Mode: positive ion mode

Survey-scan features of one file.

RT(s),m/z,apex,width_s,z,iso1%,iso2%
2616,380.032,8.9e4,99,-,-,-
2618,235.180,2.1e5,31,-,-,-
2618,779.559,8.7e4,85,-,-,-
2620,614.486,2.0e5,101,-,-,-
2620,1118.723,6.8e4,179,-,-,-
2623,956.624,8.7e4,108,-,-,-
2625,1119.727,4.8e4,165,-,-,-
2635,522.356,4.6e4,14,1,32,-
2640,779.527,1.2e5,23,-,-,-
2654,778.524,1.6e5,32,-,-,-
2658,235.180,2.0e5,127,-,-,-
2665,235.181,1.9e5,9,1,23,-
2667,380.032,7.5e4,32,-,-,-
2687,377.041,4.8e4,31,-,-,-
2699,380.032,7.9e4,31,-,-,-
2708,377.041,4.7e4,36,1,10,83
2732,380.032,7.0e4,20,-,-,-
2737,750.507,5.1e4,68,1,44,-
2795,235.181,1.6e5,11,-,-,-
2805,380.032,7.1e4,41,-,-,-
2807,601.425,6.1e5,40,1,48,10
2813,617.420,5.6e4,35,-,-,-
2814,380.032,7.2e4,38,-,-,-
2826,740.522,7.3e4,87,1,41,8
2828,796.594,6.5e4,67,1,48,15
2853,1123.678,8.3e4,189,1,61,-
2859,635.431,4.5e4,31,1,39,-
2862,380.032,8.1e4,23,-,-,-
2870,583.415,7.7e4,15,1,51,-
2870,644.592,6.4e4,24,-,-,-
2874,235.180,1.8e5,37,1,18,-
2875,376.038,3.9e5,200,1,16,89
2875,782.571,1.4e5,90,1,43,8
2877,601.408,5.3e4,38,1,38,-
2882,601.426,7.6e5,38,1,45,9
2884,585.452,1.2e6,43,1,39,8
2884,747.506,6.9e5,45,1,47,13
2884,778.550,1.6e5,53,-,-,-
2884,626.479,9.8e4,43,1,54,-
2884,1355.784,6.1e4,62,-,-,-
2886,585.435,7.8e4,39,1,35,9
2889,567.442,6.1e4,39,-,-,-
2897,764.532,4.6e5,72,1,54,15
2899,779.553,8.6e4,49,-,-,-
2903,643.588,1.1e5,64,-,-,-
2903,1356.787,5.7e4,62,-,-,-
2910,666.604,7.3e4,66,1,37,-
2913,1101.698,6.5e4,139,-,-,-
2917,235.180,1.8e5,15,-,-,-
2936,738.507,2.0e5,64,1,45,12
2948,380.032,6.9e4,18,-,-,-
2956,810.917,6.6e4,271,-,-,-
2969,380.032,6.4e4,8,-,-,-
2975,235.180,1.8e5,73,1,19,-
3007,380.032,8.7e4,38,-,-,-
3011,235.180,2.0e5,19,1,20,-
3011,619.436,6.2e4,11,1,47,-
3011,377.041,4.7e4,21,-,-,-
3026,235.181,2.1e5,11,-,-,-
3028,376.038,3.8e5,101,1,16,2
3028,380.032,1.0e5,27,-,-,-
3032,794.578,1.4e5,37,1,44,12
3034,615.498,5.0e4,35,1,55,-
3049,235.180,2.5e5,31,-,-,-
3051,619.436,1.7e5,10,1,48,-
3051,618.429,5.8e4,14,-,-,-
3051,601.425,4.6e4,12,1,53,-
3053,376.038,4.2e5,22,-,-,-
3053,378.035,3.4e5,26,1,15,31
3053,617.420,6.6e4,14,1,19,15
3061,380.032,1.0e5,8,-,-,-
3061,236.184,5.0e4,10,-,-,-
3070,380.032,1.0e5,14,-,-,-
3072,235.180,2.9e5,40,1,21,-
3072,619.436,7.5e4,16,-,-,-
3072,618.429,4.5e4,17,-,-,-
3079,610.284,1.2e5,274,-,-,-
3079,617.420,4.9e4,21,1,26,-
3081,607.291,1.3e6,26,1,41,6
3081,378.035,4.1e5,45,1,13,2
3081,235.180,3.3e5,16,-,-,-
3081,377.041,7.6e4,67,-,-,-
3087,609.280,4.2e5,1521,-,-,-
3087,236.184,6.4e4,29,-,-,-
3087,379.038,5.0e4,27,-,-,-
3094,1123.679,1.9e5,201,1,65,-
3106,377.042,5.5e4,10,-,-,-
3109,235.181,2.6e5,12,-,-,-
3109,380.032,1.1e5,22,-,-,-
3117,378.035,3.4e5,16,1,13,-
3119,236.184,6.0e4,33,-,-,-
3119,377.042,5.7e4,10,-,-,-
3125,379.038,4.9e4,49,-,-,-
3131,401.284,6.1e4,12,1,38,-
3143,378.035,3.2e5,108,-,-,-
3143,380.032,9.4e4,24,-,-,-
3145,236.184,5.5e4,33,-,-,-
3164,380.032,9.0e4,14,1,17,-
3166,235.180,2.5e5,30,-,-,-
3191,617.421,2.3e5,18,1,41,8
3191,380.032,8.8e4,24,-,-,-
3195,599.409,8.8e5,20,1,42,11
3199,766.548,1.3e5,25,1,48,12
3199,780.563,4.7e4,27,1,52,-
3217,615.405,5.9e4,40,1,52,-
3218,380.032,8.6e4,20,-,-,-
3218,583.415,7.5e4,40,1,53,9
3218,601.425,6.4e4,18,1,50,-
3226,235.181,2.2e5,20,-,-,-
3229,377.041,4.5e4,58,-,-,-
3231,236.184,4.8e4,26,-,-,-
3247,792.563,1.6e5,45,1,42,-
3249,806.578,5.7e4,43,1,53,18
3253,235.180,1.8e5,25,1,21,-
3261,613.483,1.5e5,31,1,37,-
3282,235.180,2.3e5,31,1,22,-
3286,1124.682,9.6e4,35,1,38,-
3286,377.041,5.2e4,15,-,-,-
3288,380.032,7.6e4,17,-,-,-
3297,1123.678,1.4e5,37,-,-,-
3303,380.032,1.4e5,14,-,-,-
3303,540.947,1.3e5,18,-,-,-
3305,236.184,5.0e4,36,-,-,-
3311,376.038,5.0e5,49,1,16,87
3311,609.263,4.8e4,62,1,20,-
3320,378.035,5.7e5,38,1,15,28
3320,376.038,5.3e5,24,-,-,-
3320,235.180,3.1e5,43,-,-,-
3320,540.616,7.4e4,12,-,-,-
3333,235.180,2.3e5,15,1,21,-
3346,376.038,4.7e5,19,1,17,-
3346,235.180,2.7e5,15,-,-,-
3346,380.032,1.3e5,24,-,-,-
3346,379.038,6.3e4,22,-,-,-
3346,376.042,6.1e4,34,-,-,-
3356,378.035,4.5e5,9,1,13,-
3357,235.181,2.6e5,11,1,1,-
3374,377.041,8.1e4,24,-,-,-
3374,379.038,7.4e4,16,1,15,-
3374,236.184,5.5e4,44,-,-,-
3390,236.184,5.7e4,28,-,-,-
3390,376.042,4.9e4,13,-,-,-
3394,380.032,1.5e5,35,-,-,-
3396,377.042,9.1e4,26,-,-,-
3396,379.039,6.9e4,22,-,-,-
3399,609.291,6.5e4,15,-,-,-
3409,379.038,6.4e4,9,-,-,-
